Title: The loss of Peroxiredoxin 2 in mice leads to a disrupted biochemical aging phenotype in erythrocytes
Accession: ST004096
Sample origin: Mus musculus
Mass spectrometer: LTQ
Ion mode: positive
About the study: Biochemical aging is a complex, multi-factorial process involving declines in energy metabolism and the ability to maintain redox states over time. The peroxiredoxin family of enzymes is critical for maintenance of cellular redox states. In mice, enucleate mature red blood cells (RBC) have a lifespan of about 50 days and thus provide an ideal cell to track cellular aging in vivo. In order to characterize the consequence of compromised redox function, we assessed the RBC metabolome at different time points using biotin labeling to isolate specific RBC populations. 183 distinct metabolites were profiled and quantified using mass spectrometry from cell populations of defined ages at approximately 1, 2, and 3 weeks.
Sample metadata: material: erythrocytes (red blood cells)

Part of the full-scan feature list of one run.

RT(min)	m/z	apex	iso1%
1.45	268.1	7.1e4	-
1.45	100.2	2.2e4	-
1.46	204.1	2.4e4	-
1.46	201.0	1.7e4	-
1.47	166.0	4.0e4	-
1.47	215.1	1.9e4	-
1.47	162.1	1.5e4	-
1.47	237.0	2.5e4	-
1.47	160.1	1.6e4	-
1.47	221.1	1.5e4	-
1.47	365.1	1.4e4	-
1.47	156.1	1.2e4	-
1.48	348.1	4.9e4	-
1.48	394.4	2.0e4	-
1.48	295.9	1.3e4	-
1.49	366.1	9.8e3	-
1.49	336.3	9.6e3	-
1.50	236.1	1.6e4	-
1.50	412.2	3.5e4	-
1.50	412.9	2.7e4	-
1.50	413.8	2.1e4	-
1.50	525.0	1.9e4	-
1.50	214.1	1.7e4	-
1.50	535.8	1.6e4	-
1.50	658.0	1.6e4	-
1.50	322.1	1.1e4	-
1.50	301.1	9.8e3	-
1.51	528.8	6.6e4	26
1.51	267.2	4.4e4	-
1.51	356.1	2.1e4	28
1.51	286.6	1.8e4	-
1.51	285.0	1.7e4	-
1.51	275.1	1.4e4	-
1.51	284.1	1.4e4	-
1.51	441.2	1.2e4	-
1.51	381.1	1.2e4	41
1.51	293.2	1.2e4	-
1.51	327.4	1.0e4	-
1.52	302.9	3.3e4	-
1.52	291.1	2.8e4	-
1.52	283.1	1.8e4	-
1.52	351.0	1.5e4	-
1.52	526.1	1.2e4	-
1.52	482.9	1.1e4	-
1.52	292.2	1.1e4	-
1.52	574.7	1.1e4	-
1.52	262.9	1.7e4	-
1.52	255.1	1.2e4	-
1.53	262.2	3.9e4	27
1.54	125.2	1.5e4	-
1.54	380.2	2.5e4	-
1.56	394.4	2.8e4	-
1.57	206.1	2.6e4	-
1.57	116.1	2.0e4	-
1.58	310.1	1.1e4	-
1.59	410.8	1.1e4	-
1.60	205.1	3.7e4	-
1.60	119.1	2.7e4	-
1.60	466.1	1.3e4	46
1.61	226.1	1.5e4	-
1.63	121.1	6.0e4	-
1.64	224.0	2.0e4	-
1.64	323.3	2.0e4	-
1.64	411.3	1.4e4	-
1.65	336.9	3.0e4	27
1.65	285.0	4.5e4	-
1.66	223.1	6.6e4	-
1.66	476.2	3.9e4	28
1.66	352.0	1.3e4	32
1.66	295.4	1.3e4	-
1.68	100.1	6.4e4	-
1.68	538.1	1.7e4	28
1.68	144.1	1.7e4	-
1.69	173.0	3.4e4	-
1.69	394.4	2.7e4	-
1.69	363.2	9.7e3	-
1.70	134.2	3.5e4	-
1.70	203.0	1.7e4	-
1.71	117.1	2.2e4	-
1.71	278.3	2.0e4	-
1.71	243.2	1.7e4	-
1.73	240.1	2.8e4	-
1.74	216.1	1.7e4	-
1.74	367.2	1.5e4	-
1.75	267.1	4.0e4	23
1.76	180.1	4.3e4	-
1.76	198.0	2.9e4	-
1.76	248.8	6.4e4	29
1.77	208.0	1.6e4	-
1.77	411.7	1.5e4	-
1.79	520.3	1.9e4	24
1.81	207.1	1.7e4	-
1.81	244.0	1.0e4	-
1.82	122.2	2.0e4	-
1.82	295.1	1.2e4	-
1.83	233.2	1.8e4	-
1.84	329.8	2.2e4	-
1.84	313.3	9.5e3	-
1.84	302.2	2.9e4	33
1.84	403.3	1.2e4	-
1.85	746.1	2.3e4	-
1.85	389.8	1.8e4	-
1.85	276.0	1.5e4	-
1.85	260.9	1.4e4	-
1.85	274.9	1.0e4	-
1.85	447.1	1.0e4	-
1.85	319.9	9.6e3	-
1.85	290.1	9.5e3	-
1.86	567.8	7.0e4	34
1.86	243.3	3.8e4	-
1.86	308.0	3.3e4	-
1.86	451.9	2.4e4	10
1.86	566.9	2.2e4	-
1.86	368.1	2.1e4	32
1.86	613.2	2.0e4	-
1.86	258.1	1.9e4	-
1.86	333.0	1.8e4	32
1.86	390.2	1.6e4	-
1.86	486.1	1.5e4	-
1.86	336.1	1.3e4	-
1.86	289.4	1.2e4	-
1.86	322.3	1.2e4	-
1.86	287.0	1.2e4	-
1.86	583.0	1.2e4	-
1.86	319.0	1.1e4	-
1.86	446.0	1.1e4	-
1.86	445.0	1.1e4	-
1.86	304.9	2.2e4	-
1.86	531.2	2.0e4	-
1.86	341.8	1.3e4	-
1.86	344.0	1.1e4	-
1.88	329.1	1.2e4	-
1.88	354.2	1.0e4	-
1.89	225.1	2.1e4	-
1.90	419.1	4.2e4	28
1.90	158.2	1.7e4	-
1.90	295.9	1.2e4	-
1.91	295.2	1.7e4	-
1.92	375.2	1.1e4	20
1.94	125.1	1.5e4	-
1.95	160.1	2.2e4	-
1.95	120.1	1.2e4	-
1.96	436.1	1.4e4	26
1.98	121.1	6.4e4	-
1.98	266.2	9.4e3	-
1.98	531.1	3.3e4	-
1.98	295.5	1.4e4	-
1.98	259.9	1.3e4	-
1.99	285.1	1.8e4	-
1.99	410.1	1.2e4	-
2.02	419.2	1.0e4	-
2.03	316.2	3.7e4	26
2.03	276.1	1.6e4	-
2.03	354.1	1.0e4	-
2.04	409.1	1.3e4	-
2.04	264.0	1.1e4	-
2.04	242.1	2.6e4	-
2.06	445.1	2.5e4	19
2.08	293.2	1.4e4	-
2.08	301.1	1.1e4	-
2.09	201.0	2.8e4	-
2.09	295.0	1.5e4	-
2.10	255.1	3.9e4	-
2.11	228.1	1.8e4	-
2.11	229.0	4.7e4	-
2.11	230.0	2.2e4	-
2.11	295.9	1.4e4	-
2.12	394.4	3.6e4	-
2.12	155.1	2.3e4	-
2.12	278.3	2.1e4	-
2.12	411.2	1.9e4	-
2.12	329.2	1.2e4	-
2.12	392.1	1.2e4	-
2.16	190.1	1.8e4	-
2.17	161.0	1.8e4	-
2.18	146.1	5.3e4	-
2.19	394.5	3.6e4	-
2.19	246.0	1.4e4	-
2.19	411.5	1.6e4	-
2.19	286.2	1.0e4	-
2.20	300.2	2.7e4	-
2.21	295.5	1.3e4	-
2.22	487.7	2.4e4	-
2.22	312.3	1.7e4	-
2.22	259.5	1.6e4	-
2.22	604.0	1.6e4	-
2.22	369.2	1.2e4	-
2.22	232.1	2.9e4	-
2.22	269.9	2.0e4	-
2.22	309.0	2.0e4	31
2.22	318.1	1.5e4	-
2.22	340.4	1.4e4	-
2.22	354.9	1.4e4	-
2.22	237.9	1.4e4	-
2.22	426.1	1.3e4	-
2.22	343.9	1.2e4	-
2.22	381.1	1.1e4	-
2.22	681.1	9.5e3	-
2.23	417.3	3.0e4	-
2.23	684.0	1.0e4	-
2.24	208.1	5.8e4	-
2.25	117.1	2.4e4	-
2.26	394.4	3.2e4	-
2.26	397.1	1.3e4	21
2.26	256.0	7.0e4	-
2.26	261.1	1.5e4	-
2.26	411.2	1.4e4	-
2.28	121.1	5.8e4	-
2.28	164.0	4.9e4	-
2.28	176.1	2.8e4	-
2.29	247.1	1.2e4	-
2.29	259.1	1.0e4	-
2.30	148.2	2.9e4	-
2.30	244.0	2.9e4	-
2.31	239.1	4.3e4	-
2.31	323.3	1.2e4	-
2.31	293.1	1.1e4	-
2.32	245.1	2.5e4	-
2.32	411.7	1.3e4	-
2.33	300.2	5.8e4	-
2.34	300.9	2.5e4	-
2.34	246.1	2.4e4	-
2.34	445.1	1.8e4	29
2.38	165.0	3.2e4	-
2.41	194.1	2.9e4	-
2.42	137.1	1.9e4	-
2.42	222.1	1.3e4	-
2.42	154.1	9.5e3	-
2.43	192.0	3.4e4	-
2.45	295.1	2.1e4	-
2.45	309.1	9.8e3	-
2.47	928.6	1.5e4	41
2.48	416.3	1.6e4	-
2.48	105.1	2.2e4	-
2.49	300.1	5.7e4	-
2.49	227.0	2.5e4	-
2.49	261.1	2.1e4	-
2.49	283.1	1.6e4	-
2.49	242.1	1.3e4	-
2.49	507.8	1.1e4	-
2.49	236.1	9.9e3	-
2.50	201.0	6.9e4	-
2.50	206.0	5.1e4	-
2.50	200.1	3.2e4	-
2.50	301.1	2.0e4	-
2.50	314.8	2.0e4	-
2.50	410.0	1.1e4	-
2.51	160.1	1.8e4	-
2.52	410.6	1.2e4	-
2.53	231.0	2.0e4	-
2.53	363.2	1.0e4	-
2.53	161.0	2.0e4	-
2.53	226.1	1.5e4	-
2.55	312.4	1.2e4	-
2.56	278.3	2.4e4	-
2.56	411.4	2.2e4	-
2.56	267.1	1.1e4	-
2.57	227.1	4.3e4	-
2.57	284.1	3.1e4	-
2.57	218.1	2.0e4	-
2.57	228.1	1.9e4	-
2.57	257.0	1.4e4	-
2.57	258.0	1.4e4	-
2.57	289.1	1.2e4	-
2.57	259.2	1.2e4	-
2.57	275.0	1.1e4	-
2.57	238.0	9.5e3	-
2.58	394.4	3.9e4	-
2.58	214.0	3.6e4	-
2.58	219.1	3.3e4	-
2.58	179.1	2.9e4	-
2.58	215.0	2.1e4	-
2.58	189.0	1.9e4	-
2.58	221.0	1.1e4	-
2.59	138.2	1.7e4	-
2.59	286.1	1.0e4	-
2.59	285.2	1.9e4	-
2.59	270.0	1.1e4	-
2.59	586.0	1.1e4	-
2.59	428.9	1.0e4	-
2.59	311.2	9.5e3	-
2.60	358.1	6.9e4	-
2.60	337.8	5.6e4	35
2.60	299.9	4.8e4	-
2.60	229.0	2.5e4	-
2.60	421.1	2.1e4	-
2.60	448.3	2.0e4	-
2.60	302.8	1.7e4	-
2.60	273.0	1.6e4	-
2.60	446.1	1.6e4	-
2.60	439.0	1.4e4	-
2.60	269.0	1.4e4	-
2.60	434.2	1.3e4	-
2.60	405.1	1.3e4	-
2.60	427.1	1.3e4	-
2.60	281.1	1.2e4	-
2.60	277.0	1.2e4	-
2.60	441.9	1.1e4	-
2.60	410.7	9.9e3	-
2.60	357.1	9.8e3	-
2.60	327.0	9.7e3	-
2.60	558.1	9.6e3	-
2.61	190.2	7.0e4	-
2.61	336.0	6.8e4	-
2.61	374.9	6.1e4	36
2.61	357.8	5.6e4	-
2.61	578.0	2.0e4	-
2.61	435.1	1.6e4	-
2.61	364.2	1.4e4	-
2.61	351.1	1.1e4	-
2.61	450.1	1.1e4	-
2.61	340.1	1.0e4	-
2.61	580.1	9.8e3	-
2.61	440.1	9.4e3	-
2.61	351.6	7.2e4	-
2.61	574.8	5.3e4	-
2.61	354.1	3.6e4	36
2.61	374.0	2.6e4	-
2.61	329.9	2.3e4	-
2.61	318.9	1.8e4	-
2.61	230.1	1.6e4	-
2.61	603.1	1.3e4	-
2.61	373.4	1.3e4	-
2.61	363.1	1.3e4	-
2.61	293.2	1.2e4	-
2.61	425.0	1.1e4	-
2.62	591.0	4.4e4	58
2.62	453.5	4.2e4	29
2.62	569.3	4.0e4	41
2.62	616.7	3.5e4	36
2.62	640.1	3.0e4	-
2.62	300.9	2.7e4	-
2.62	382.9	2.7e4	-
2.62	313.0	2.6e4	-
2.62	243.9	2.6e4	-
2.62	352.2	2.6e4	-
2.62	589.9	2.4e4	-
2.62	423.1	2.4e4	-
2.62	628.2	1.5e4	-
2.62	451.4	1.4e4	-
2.62	596.6	1.3e4	-
2.62	581.7	1.2e4	-
2.62	610.6	1.2e4	-
2.62	694.1	1.1e4	-
2.62	612.1	1.0e4	-
2.62	759.6	9.8e3	-
2.62	420.0	9.7e3	-
2.63	622.8	6.7e4	37
2.63	609.0	4.3e4	32
2.63	573.8	4.1e4	-
2.63	407.1	3.4e4	17
2.63	422.1	3.2e4	-
2.63	381.9	3.1e4	-
2.63	431.0	2.9e4	-
2.63	216.1	2.6e4	-
2.63	614.6	2.4e4	-
2.63	568.6	2.1e4	-
2.63	774.4	2.1e4	-
2.63	314.0	1.7e4	-
2.63	572.7	1.6e4	-
2.63	452.8	1.6e4	-
2.63	272.1	1.4e4	-
2.63	310.5	1.4e4	-
2.63	424.0	1.2e4	-
2.63	433.2	1.1e4	-
2.63	597.8	1.0e4	-
2.63	513.0	1.0e4	-
2.63	384.0	7.0e4	-
2.63	316.0	5.5e4	27
2.63	456.2	3.3e4	-
2.63	428.4	1.7e4	-
2.63	452.2	1.4e4	-
2.63	287.0	1.4e4	-
2.63	399.6	9.7e3	-
2.64	301.9	2.9e4	-
2.64	459.2	2.8e4	32
2.64	314.9	1.7e4	-
2.64	613.0	1.3e4	-
2.64	600.7	1.2e4	-
2.64	407.6	1.2e4	-
2.65	180.1	5.3e4	-
2.65	192.1	3.2e4	-
2.65	295.8	2.8e4	-
2.65	140.1	2.7e4	-
2.65	158.2	1.7e4	-
2.66	149.0	5.1e4	-
2.66	141.2	1.6e4	-
2.66	336.4	1.3e4	-
2.66	142.3	1.2e4	-
2.67	268.1	4.4e4	27
2.67	165.0	2.9e4	-
2.67	194.0	2.8e4	-
2.67	259.4	1.2e4	-
2.67	191.1	3.1e4	-
2.67	251.0	2.4e4	-
2.67	411.3	2.3e4	-
2.67	295.1	1.2e4	-
2.68	344.1	5.8e4	17
2.68	403.1	2.8e4	-
2.68	411.7	2.2e4	-
